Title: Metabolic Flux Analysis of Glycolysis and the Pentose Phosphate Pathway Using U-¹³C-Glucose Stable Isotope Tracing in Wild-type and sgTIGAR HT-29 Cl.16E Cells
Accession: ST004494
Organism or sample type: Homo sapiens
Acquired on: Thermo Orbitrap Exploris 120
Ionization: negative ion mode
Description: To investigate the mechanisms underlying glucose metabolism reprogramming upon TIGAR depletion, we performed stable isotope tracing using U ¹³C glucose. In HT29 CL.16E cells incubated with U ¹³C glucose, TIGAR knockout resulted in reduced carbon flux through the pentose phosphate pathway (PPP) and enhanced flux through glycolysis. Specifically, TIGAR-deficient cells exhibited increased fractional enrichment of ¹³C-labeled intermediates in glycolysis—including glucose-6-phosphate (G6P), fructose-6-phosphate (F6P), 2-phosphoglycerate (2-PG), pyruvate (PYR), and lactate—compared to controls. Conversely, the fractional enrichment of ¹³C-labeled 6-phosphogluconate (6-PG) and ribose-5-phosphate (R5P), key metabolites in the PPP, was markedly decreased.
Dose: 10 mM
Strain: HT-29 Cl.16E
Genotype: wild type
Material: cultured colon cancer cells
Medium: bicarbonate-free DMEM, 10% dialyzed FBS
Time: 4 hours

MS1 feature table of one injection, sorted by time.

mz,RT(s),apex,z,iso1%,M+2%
130.0874,24,2.7e5,-,-,-
388.2527,24,2.5e5,-,-,-
736.5303,24,2.3e5,-,-,-
774.5414,24,1.2e6,-,-,-
802.5601,24,1.1e6,1,42,-
321.2200,24,8.9e5,-,-,-
165.0409,24,8.2e5,-,-,-
653.2653,24,6.8e5,-,-,-
766.5401,24,6.4e5,-,-,-
262.9759,24,6.2e5,-,-,-
152.0353,24,6.1e5,-,-,-
87.8406,24,5.7e5,-,-,-
208.0727,24,4.6e5,-,-,-
149.0096,24,3.8e5,-,-,-
90.8427,24,2.7e5,-,-,-
80.0557,24,2.4e5,-,-,-
814.5605,24,1.4e6,-,-,-
764.5232,24,1.4e6,1,38,-
802.5976,24,1.3e6,1,72,-
840.5760,24,1.2e6,-,-,-
742.5394,24,1.0e6,-,-,-
799.5608,24,9.9e5,1,52,-
843.5942,24,9.8e5,-,-,-
422.3274,24,8.1e5,-,-,-
90.7312,24,5.8e5,-,-,-
371.2818,24,5.5e5,-,-,-
357.1496,24,4.9e5,-,-,-
812.5447,24,4.3e5,-,-,-
807.6178,24,3.8e5,-,-,-
267.2642,24,3.6e5,-,-,-
87.6166,24,3.3e5,-,-,-
90.9552,24,2.7e5,-,-,-
761.4958,24,2.4e5,-,-,-
365.1393,25,1.7e6,1,29,-
762.5076,25,1.6e6,1,50,-
793.5703,25,1.4e6,1,36,-
804.5769,25,1.1e6,-,-,-
771.5293,25,6.4e5,-,-,-
237.1860,25,6.3e5,-,-,-
801.5765,25,4.4e5,-,-,-
